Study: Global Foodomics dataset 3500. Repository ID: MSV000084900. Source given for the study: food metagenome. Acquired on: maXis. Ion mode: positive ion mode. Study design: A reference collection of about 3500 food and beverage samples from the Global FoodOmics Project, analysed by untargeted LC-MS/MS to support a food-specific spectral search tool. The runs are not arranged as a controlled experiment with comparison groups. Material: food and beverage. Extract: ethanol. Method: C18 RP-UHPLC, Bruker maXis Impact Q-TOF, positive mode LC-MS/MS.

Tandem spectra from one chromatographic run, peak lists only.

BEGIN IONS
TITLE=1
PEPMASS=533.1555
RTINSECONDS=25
182.034 11
191.040 45
192.044 6
200.045 28
242.054 8
263.061 19
264.067 7
272.064 38
279.038 12
281.069 20
321.047 12
344.087 12
345.089 5
353.091 40
354.096 7
362.096 100
363.099 9
381.072 7
END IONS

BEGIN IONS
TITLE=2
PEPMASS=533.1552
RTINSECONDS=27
91.039 5
182.034 8
191.040 46
200.045 25
209.051 6
242.053 6
261.024 5
263.061 27
272.065 54
279.039 16
281.069 23
321.054 13
344.091 10
353.092 37
362.098 100
363.103 15
365.105 6
381.070 6
END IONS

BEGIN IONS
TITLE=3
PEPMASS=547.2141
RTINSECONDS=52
144.080 3
146.061 15
159.087 4
188.071 100
189.073 13
205.097 23
365.106 14
366.114 3
END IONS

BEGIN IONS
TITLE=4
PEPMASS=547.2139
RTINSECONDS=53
144.078 4
146.059 15
159.093 4
188.071 100
189.073 12
205.097 18
206.098 3
365.105 19
366.106 3
END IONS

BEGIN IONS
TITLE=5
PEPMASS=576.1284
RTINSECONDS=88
105.034 10
174.024 10
192.034 32
210.044 28
218.012 23
228.054 25
236.022 41
254.033 100
255.034 8
272.043 27
327.099 23
345.108 23
371.091 12
397.069 42
398.074 8
415.083 72
416.083 18
510.048 7
END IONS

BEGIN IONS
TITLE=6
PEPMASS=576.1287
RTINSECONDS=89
105.034 16
174.022 12
180.067 11
192.033 30
210.043 40
218.011 26
228.057 24
236.023 70
254.033 100
255.037 15
272.045 32
327.103 24
345.110 30
371.092 9
397.070 58
398.073 9
415.082 89
416.086 22
END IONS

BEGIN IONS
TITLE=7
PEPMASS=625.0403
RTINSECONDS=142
393.970 2
475.993 2
477.988 4
540.005 11
558.016 4
622.029 100
623.032 17
END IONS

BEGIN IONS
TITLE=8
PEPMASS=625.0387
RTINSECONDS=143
393.970 3
455.988 2
475.993 2
477.990 4
540.006 11
558.017 4
622.029 100
623.032 17
END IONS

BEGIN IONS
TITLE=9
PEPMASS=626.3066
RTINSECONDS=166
384.272 5
394.975 2
413.974 2
456.993 3
476.993 2
477.990 2
478.993 3
540.009 3
541.009 10
559.021 4
622.030 6
623.032 100
624.037 23
END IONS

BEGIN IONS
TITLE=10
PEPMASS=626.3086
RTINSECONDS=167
101.073 2
174.135 3
226.082 3
241.081 3
367.243 4
369.139 3
384.271 10
385.274 4
393.970 3
414.977 3
476.994 3
478.988 3
512.332 6
541.009 11
559.018 5
622.030 9
623.032 100
624.033 34
END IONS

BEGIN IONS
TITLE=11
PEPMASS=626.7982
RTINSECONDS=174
101.072 8
175.119 15
226.085 6
243.106 6
258.109 5
368.231 6
369.139 11
385.258 27
386.259 8
513.313 11
541.006 6
542.012 17
560.034 5
611.238 7
622.031 6
623.033 42
624.036 100
625.034 11
END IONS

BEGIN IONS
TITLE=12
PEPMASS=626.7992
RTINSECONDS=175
84.045 5
269.936 6
352.964 5
385.253 10
415.980 6
456.991 6
477.000 7
477.989 5
478.991 6
479.990 5
540.003 5
541.005 12
542.010 13
559.016 6
622.019 7
623.031 53
624.034 100
625.036 15
END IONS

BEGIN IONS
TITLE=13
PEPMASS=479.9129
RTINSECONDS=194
84.083 24
86.098 54
110.073 87
129.102 100
130.106 13
183.112 12
184.107 30
199.110 16
199.179 16
209.094 60
223.157 18
226.117 33
239.114 20
243.146 25
251.149 14
342.131 31
398.203 35
471.171 13
END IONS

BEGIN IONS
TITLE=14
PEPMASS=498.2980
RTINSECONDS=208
70.064 6
84.084 7
115.087 5
129.103 23
130.051 19
147.076 55
170.092 7
181.129 5
197.125 8
227.102 17
244.129 100
245.133 14
309.150 7
327.169 7
408.225 6
424.219 5
425.247 7
426.239 7
END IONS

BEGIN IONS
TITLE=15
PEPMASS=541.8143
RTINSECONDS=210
70.069 11
105.067 9
129.104 18
130.051 11
147.077 38
183.147 6
216.098 19
216.134 20
217.084 6
227.101 13
244.129 100
245.135 13
303.134 8
431.225 8
502.302 7
512.290 9
530.294 14
531.301 6
END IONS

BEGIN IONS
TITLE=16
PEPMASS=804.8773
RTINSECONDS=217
158.092 4
211.145 4
244.131 11
260.115 4
284.123 6
302.135 100
303.137 18
401.201 6
654.306 4
END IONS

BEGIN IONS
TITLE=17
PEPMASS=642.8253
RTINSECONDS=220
70.067 9
86.098 4
127.087 4
148.061 4
155.082 21
205.081 10
241.130 5
269.124 4
284.125 3
286.154 4
302.135 100
303.137 17
304.142 3
399.236 3
401.204 3
528.277 9
629.322 5
640.291 3
END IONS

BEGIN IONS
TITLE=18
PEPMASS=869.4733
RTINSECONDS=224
226.119 63
355.161 96
356.167 14
426.233 18
454.229 87
455.232 18
525.265 30
526.269 15
567.313 23
596.339 26
624.335 70
625.337 22
699.368 100
700.372 53
709.422 15
737.419 38
738.422 18
869.471 86
END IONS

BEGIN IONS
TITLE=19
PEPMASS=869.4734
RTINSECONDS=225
226.119 44
355.161 92
356.163 14
426.233 22
454.230 78
455.234 15
525.269 30
539.318 10
567.314 26
596.340 11
624.336 49
625.334 21
682.351 11
699.368 100
700.376 26
737.421 30
738.435 13
869.473 63
END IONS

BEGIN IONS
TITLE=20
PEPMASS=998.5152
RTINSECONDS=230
226.119 30
262.100 9
355.161 39
426.239 9
454.230 52
525.265 31
567.311 25
596.332 10
624.336 52
625.340 19
709.425 10
737.415 30
738.425 22
828.408 57
829.410 33
830.412 11
981.497 13
998.516 100
END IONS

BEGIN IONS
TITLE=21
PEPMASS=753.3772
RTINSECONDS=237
115.087 5
198.125 8
226.119 45
227.122 5
243.143 6
355.164 43
356.169 7
426.240 10
454.232 46
455.240 7
525.269 14
526.267 5
568.298 6
585.326 100
586.328 18
596.339 6
624.340 29
625.342 8
END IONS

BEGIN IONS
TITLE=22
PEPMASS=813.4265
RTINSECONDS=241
148.057 14
155.081 24
213.160 14
247.128 34
256.131 14
284.125 100
285.126 16
369.216 18
397.208 54
492.261 16
496.279 29
625.315 18
633.823 20
642.348 15
643.331 35
644.333 17
657.319 16
690.861 14
END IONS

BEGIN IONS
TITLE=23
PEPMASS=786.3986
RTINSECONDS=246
120.082 10
129.102 26
132.077 31
136.077 13
187.106 12
215.115 10
226.082 28
233.128 16
243.109 100
244.126 34
245.128 9
261.124 32
373.153 13
390.178 59
391.185 14
424.186 23
495.226 12
623.315 11
END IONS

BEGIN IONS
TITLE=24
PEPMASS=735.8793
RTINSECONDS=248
70.068 10
86.098 20
129.102 9
157.134 42
185.091 13
185.129 43
226.120 13
284.124 23
294.155 8
311.178 12
332.159 11
405.711 40
406.213 20
527.293 100
528.298 36
529.300 10
642.322 18
713.355 14
END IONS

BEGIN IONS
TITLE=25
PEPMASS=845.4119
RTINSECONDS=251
159.092 8
183.149 100
184.153 16
188.071 13
205.098 16
211.144 65
268.164 11
318.182 18
355.198 7
415.234 72
416.236 21
484.242 9
546.276 7
729.370 7
743.367 13
743.864 7
744.368 7
845.411 95
END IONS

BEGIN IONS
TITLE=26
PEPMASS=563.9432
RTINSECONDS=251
70.067 14
104.054 6
129.101 8
132.079 4
144.079 7
146.061 22
147.065 5
159.091 16
170.062 4
183.149 61
184.155 5
188.071 100
189.075 8
205.098 19
211.143 15
240.135 5
268.167 5
484.239 4
END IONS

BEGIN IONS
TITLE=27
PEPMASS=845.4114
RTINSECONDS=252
129.102 8
183.149 100
184.152 13
188.071 13
205.097 18
211.145 52
212.148 7
268.165 13
318.181 12
342.187 8
355.198 8
415.233 53
416.236 14
484.240 11
546.279 8
743.373 8
743.864 13
845.410 78
END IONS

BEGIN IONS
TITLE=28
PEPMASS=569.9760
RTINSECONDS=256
70.066 12
103.055 7
120.082 100
121.084 13
129.103 19
141.103 11
169.098 19
186.125 17
199.107 13
217.132 31
219.147 52
220.151 11
227.101 51
245.129 19
247.143 23
315.165 10
326.171 23
333.194 9
END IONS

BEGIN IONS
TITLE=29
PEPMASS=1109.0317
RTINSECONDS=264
183.149 20
184.108 9
211.144 28
212.103 52
316.153 10
318.181 10
415.233 100
416.237 25
422.238 15
527.249 11
546.273 11
737.383 8
845.910 9
950.958 38
951.462 34
951.959 20
952.464 10
1109.033 52
END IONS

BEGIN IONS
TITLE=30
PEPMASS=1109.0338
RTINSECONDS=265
86.097 11
183.150 33
211.146 25
212.104 50
274.092 11
318.180 24
415.235 100
416.235 30
422.241 13
527.246 14
546.281 12
845.417 14
845.910 9
950.959 40
951.459 29
951.956 24
952.453 11
1109.028 72
END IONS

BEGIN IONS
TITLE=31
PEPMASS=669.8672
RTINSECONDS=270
86.098 33
115.088 13
143.117 29
200.140 18
226.118 75
228.135 22
244.093 31
245.185 17
355.162 100
356.163 22
357.178 15
358.135 16
426.234 19
454.228 87
455.233 21
471.223 13
567.312 28
624.334 21
END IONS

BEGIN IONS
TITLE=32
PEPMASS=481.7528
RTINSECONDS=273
120.081 100
121.083 13
143.116 4
169.094 5
199.108 25
217.134 42
223.106 15
227.103 47
228.106 5
245.128 28
268.165 4
326.168 23
342.183 5
374.171 8
415.238 6
471.229 14
472.225 4
473.235 6
END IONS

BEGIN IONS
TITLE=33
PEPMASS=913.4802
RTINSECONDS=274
86.098 15
155.081 5
157.133 34
183.149 29
185.093 5
185.129 34
203.138 12
211.144 29
212.148 5
284.124 10
284.159 6
298.212 7
300.192 100
301.195 16
332.158 6
399.259 5
401.240 4
413.241 13
END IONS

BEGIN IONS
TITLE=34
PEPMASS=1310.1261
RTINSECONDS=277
183.150 7
211.144 12
318.180 5
415.234 49
416.239 13
534.219 7
546.279 7
605.257 20
606.258 7
690.345 13
691.350 5
700.331 8
718.341 36
719.345 13
929.438 7
1102.514 5
1207.576 5
1310.126 100
END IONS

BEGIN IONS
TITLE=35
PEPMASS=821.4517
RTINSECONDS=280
143.117 10
198.124 14
226.120 39
322.186 12
323.190 7
327.168 8
355.162 47
357.170 7
454.227 24
567.324 8
662.396 10
727.396 10
727.874 8
728.397 12
736.400 83
736.902 100
737.406 34
821.450 15
END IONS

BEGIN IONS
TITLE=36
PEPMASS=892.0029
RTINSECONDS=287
136.076 90
156.076 14
169.132 34
181.096 43
183.148 18
197.128 28
211.143 16
217.133 16
275.102 24
292.129 100
293.135 19
310.214 16
342.240 43
421.172 52
422.176 17
681.415 30
681.917 21
892.006 51
END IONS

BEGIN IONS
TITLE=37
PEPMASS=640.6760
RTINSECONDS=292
86.098 5
101.072 6
119.051 5
136.076 100
137.076 6
147.046 8
169.135 17
181.096 26
197.127 5
199.105 7
275.102 6
292.128 17
293.130 6
358.198 5
421.175 9
484.578 5
595.824 5
END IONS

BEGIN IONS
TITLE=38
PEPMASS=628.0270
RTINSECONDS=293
86.097 33
136.075 100
169.135 16
181.098 39
183.148 9
197.129 23
198.130 10
231.171 25
258.107 10
264.133 12
275.105 18
292.131 53
367.238 9
421.174 25
510.798 12
518.225 11
617.298 9
625.038 15
END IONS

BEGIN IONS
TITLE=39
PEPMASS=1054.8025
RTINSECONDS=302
136.076 47
157.133 38
185.129 31
244.093 44
292.128 35
299.171 42
357.176 28
405.211 27
428.214 100
541.297 27
761.430 30
906.992 31
907.494 47
928.497 44
929.500 26
1042.553 24
1045.568 24
1054.806 36
END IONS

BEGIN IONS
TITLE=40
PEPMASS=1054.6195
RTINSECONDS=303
136.076 51
199.180 29
211.144 17
227.175 46
258.109 28
292.130 52
390.239 23
405.214 16
421.172 42
441.307 40
518.298 29
534.257 28
619.345 16
647.340 70
648.343 28
939.540 16
956.545 17
1054.619 100
END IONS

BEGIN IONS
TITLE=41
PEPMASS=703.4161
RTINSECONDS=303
86.098 52
136.076 100
169.133 21
181.098 36
183.149 30
197.129 18
199.181 71
211.144 18
227.175 83
231.170 54
258.109 27
292.128 74
390.239 21
421.173 50
518.298 19
534.257 18
647.339 41
648.342 16
END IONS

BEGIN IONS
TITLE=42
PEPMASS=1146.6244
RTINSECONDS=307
120.082 100
136.076 84
169.132 45
197.127 55
211.143 44
231.170 75
292.130 53
441.308 59
693.840 53
730.954 85
731.455 62
798.905 89
799.411 53
799.907 48
806.907 43
807.411 55
996.020 47
1094.671 46
END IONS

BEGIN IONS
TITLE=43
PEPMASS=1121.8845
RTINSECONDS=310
120.082 74
136.076 94
169.134 100
185.165 66
197.129 92
213.159 64
231.170 72
292.130 59
310.212 93
421.173 72
441.306 93
730.953 93
731.455 92
744.082 61
1008.547 64
1008.880 54
1094.669 56
1115.618 52
END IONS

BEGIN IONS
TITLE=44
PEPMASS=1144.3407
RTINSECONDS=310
120.082 68
136.076 52
231.170 64
441.308 53
693.842 72
694.343 58
730.953 64
731.454 53
798.910 91
799.409 100
996.016 59
996.520 58
1061.537 52
1062.045 73
1062.542 53
1135.075 66
1135.575 69
1136.077 57
END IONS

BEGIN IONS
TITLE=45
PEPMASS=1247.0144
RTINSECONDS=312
70.067 11
136.076 17
183.150 16
188.070 14
203.102 20
211.143 13
216.100 16
217.131 16
226.118 12
231.099 31
245.128 16
323.170 12
415.234 20
428.212 100
429.214 18
534.229 12
640.368 60
641.365 16
END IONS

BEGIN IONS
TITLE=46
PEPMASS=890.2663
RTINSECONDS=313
86.098 37
120.082 100
129.103 29
136.077 85
169.135 37
183.148 31
197.127 32
211.144 22
217.134 21
226.118 26
231.171 39
245.129 22
292.130 23
296.161 34
323.172 20
395.226 25
798.906 28
799.411 36
END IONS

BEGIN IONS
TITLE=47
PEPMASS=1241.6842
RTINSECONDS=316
136.076 70
441.307 100
649.323 71
730.954 72
731.454 64
734.376 80
734.875 74
807.910 61
864.451 98
864.953 73
920.996 72
921.494 74
1131.075 82
1131.578 80
1132.082 60
1151.695 97
1152.699 69
1241.684 65
END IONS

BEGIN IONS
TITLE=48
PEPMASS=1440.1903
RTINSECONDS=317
136.076 36
159.092 28
183.150 15
211.145 28
212.103 12
313.152 24
415.234 100
416.237 29
499.232 13
534.217 12
546.274 12
662.293 14
825.363 13
924.426 15
947.441 11
950.959 20
951.459 17
951.965 14
END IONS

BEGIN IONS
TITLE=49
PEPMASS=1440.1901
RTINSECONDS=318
136.076 33
159.092 32
183.150 28
197.129 14
211.143 29
313.149 29
318.183 17
415.233 100
416.237 30
534.219 19
662.292 15
825.352 19
876.411 13
924.430 21
947.453 15
950.958 23
951.465 19
951.956 14
END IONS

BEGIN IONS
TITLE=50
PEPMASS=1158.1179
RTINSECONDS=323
120.081 91
136.077 72
169.134 60
185.092 59
197.130 55
216.097 44
217.134 92
226.154 58
231.170 73
233.096 100
245.128 79
261.089 46
441.307 59
615.871 44
714.384 46
730.956 66
1151.697 75
1152.699 48
END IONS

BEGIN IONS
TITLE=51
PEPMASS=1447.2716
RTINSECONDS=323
211.143 28
217.134 45
226.156 40
231.171 41
233.096 36
245.129 33
261.091 31
395.229 28
441.309 60
615.872 30
730.953 100
731.456 90
731.957 35
1094.673 53
1095.672 32
1151.695 91
1152.696 63
1218.586 28
END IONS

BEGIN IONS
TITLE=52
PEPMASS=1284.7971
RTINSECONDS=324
120.081 51
136.075 49
169.133 61
211.143 46
217.135 89
226.155 79
231.170 80
233.095 72
245.128 70
395.232 46
441.307 57
714.381 56
730.952 72
731.456 72
1094.672 56
1151.693 100
1152.699 63
1218.583 50
END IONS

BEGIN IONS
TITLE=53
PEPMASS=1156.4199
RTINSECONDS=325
120.081 51
136.076 59
169.135 60
185.093 45
197.129 56
211.144 37
217.134 100
226.155 38
231.171 57
233.095 81
245.129 68
261.089 49
526.270 37
714.383 38
730.956 56
731.453 47
1151.693 73
1152.696 40
END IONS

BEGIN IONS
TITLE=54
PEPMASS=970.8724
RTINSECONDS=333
86.098 45
120.082 46
136.077 71
169.134 58
183.150 63
197.128 47
211.144 57
219.079 47
231.171 100
258.108 37
339.202 90
344.127 47
410.242 52
421.172 35
441.304 44
656.305 52
670.395 35
803.376 34
END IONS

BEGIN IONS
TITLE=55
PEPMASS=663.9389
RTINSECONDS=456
89.062 34
102.069 13
117.089 15
124.081 22
133.086 100
144.076 26
155.102 9
166.091 33
177.112 64
184.073 46
210.117 9
221.139 23
257.246 12
289.161 15
301.276 10
333.191 26
377.217 16
657.362 9
END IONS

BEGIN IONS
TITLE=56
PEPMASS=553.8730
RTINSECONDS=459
89.061 75
102.068 17
124.084 10
133.087 100
134.092 11
144.078 20
166.089 11
175.099 9
177.112 49
265.165 10
289.162 15
331.172 12
333.190 29
377.211 22
END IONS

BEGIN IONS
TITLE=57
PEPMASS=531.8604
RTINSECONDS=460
73.066 15
89.062 45
102.069 43
133.085 100
177.113 66
188.102 15
221.142 18
289.163 28
333.190 17
377.212 19
419.231 16
END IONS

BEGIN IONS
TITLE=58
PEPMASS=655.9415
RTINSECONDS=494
89.060 94
133.086 100
177.110 61
333.192 57
367.243 48
368.245 29
END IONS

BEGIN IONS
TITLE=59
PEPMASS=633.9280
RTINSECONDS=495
87.048 23
89.062 37
133.085 100
144.078 37
177.112 44
221.137 26
END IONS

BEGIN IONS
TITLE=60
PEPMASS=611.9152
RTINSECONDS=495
89.062 52
133.086 100
144.078 27
166.091 45
177.111 69
333.188 26
END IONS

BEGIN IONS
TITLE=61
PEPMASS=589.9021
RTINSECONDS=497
124.081 27
133.086 100
134.093 27
144.079 27
177.113 65
184.073 64
333.191 43
367.246 45
587.549 92
END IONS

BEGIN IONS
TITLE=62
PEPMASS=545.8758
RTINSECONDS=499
89.061 46
133.087 100
144.078 48
177.113 87
221.143 53
377.211 72
END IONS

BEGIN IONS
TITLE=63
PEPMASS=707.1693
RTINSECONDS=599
149.045 2
223.062 6
224.064 3
225.043 5
285.008 5
287.005 3
299.061 7
300.063 5
301.060 7
355.069 6
356.071 7
357.069 10
359.025 2
360.030 3
361.029 3
365.103 3
373.100 2
707.169 100
END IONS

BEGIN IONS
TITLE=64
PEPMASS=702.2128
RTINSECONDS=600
223.063 40
224.064 10
225.042 25
281.051 16
285.009 45
286.011 12
299.060 57
300.061 17
355.070 100
356.071 38
357.069 19
359.031 38
360.027 14
361.027 11
365.106 14
371.102 20
429.090 18
430.090 12
END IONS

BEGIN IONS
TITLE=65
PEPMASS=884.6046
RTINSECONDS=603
365.105 4
884.608 100
END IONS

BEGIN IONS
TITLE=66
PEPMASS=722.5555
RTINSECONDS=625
264.264 1
722.553 100
END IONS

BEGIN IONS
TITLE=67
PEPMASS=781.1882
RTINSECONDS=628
223.065 4
285.010 7
299.064 5
300.057 7
301.059 7
341.015 4
355.070 14
356.067 9
357.068 13
359.026 6
360.026 6
361.029 7
372.100 5
373.100 4
430.089 4
431.085 4
447.116 3
781.188 100
END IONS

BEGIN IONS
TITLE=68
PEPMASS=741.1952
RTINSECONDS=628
149.046 28
167.056 34
225.043 19
239.093 32
281.049 13
285.011 10
299.061 100
300.065 15
301.058 22
341.016 12
344.975 14
355.066 18
359.029 33
360.025 14
415.035 20
417.040 10
429.090 16
597.482 13
END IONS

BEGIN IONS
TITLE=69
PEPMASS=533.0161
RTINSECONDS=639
282.279 13
365.106 100
366.108 16
367.111 5
END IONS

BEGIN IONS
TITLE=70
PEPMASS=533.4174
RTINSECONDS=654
229.180 8
282.278 17
336.802 4
365.106 100
366.110 14
367.112 5
533.416 46
END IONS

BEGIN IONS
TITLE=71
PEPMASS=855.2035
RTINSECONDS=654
223.064 9
285.011 10
287.006 9
299.062 21
300.059 13
301.064 9
355.069 39
356.069 31
357.068 20
358.069 6
359.027 17
361.026 7
371.100 13
372.098 14
373.099 8
429.093 8
431.088 8
855.209 100
END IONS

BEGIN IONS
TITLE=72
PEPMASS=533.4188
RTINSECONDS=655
282.277 15
365.105 100
366.112 14
381.798 4
426.799 5
533.414 25
END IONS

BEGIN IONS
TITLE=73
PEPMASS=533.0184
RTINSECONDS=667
282.280 4
365.105 75
366.108 17
367.110 3
426.798 3
531.486 100
END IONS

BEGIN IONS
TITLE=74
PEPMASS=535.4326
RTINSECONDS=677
203.053 8
264.269 9
282.277 23
336.800 7
365.106 100
366.107 22
381.802 6
426.798 7
535.435 15
END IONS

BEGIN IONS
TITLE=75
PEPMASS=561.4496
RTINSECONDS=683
310.308 11
339.296 5
365.110 8
559.514 32
561.449 100
END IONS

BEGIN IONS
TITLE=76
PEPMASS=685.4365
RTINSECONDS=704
685.437 100
END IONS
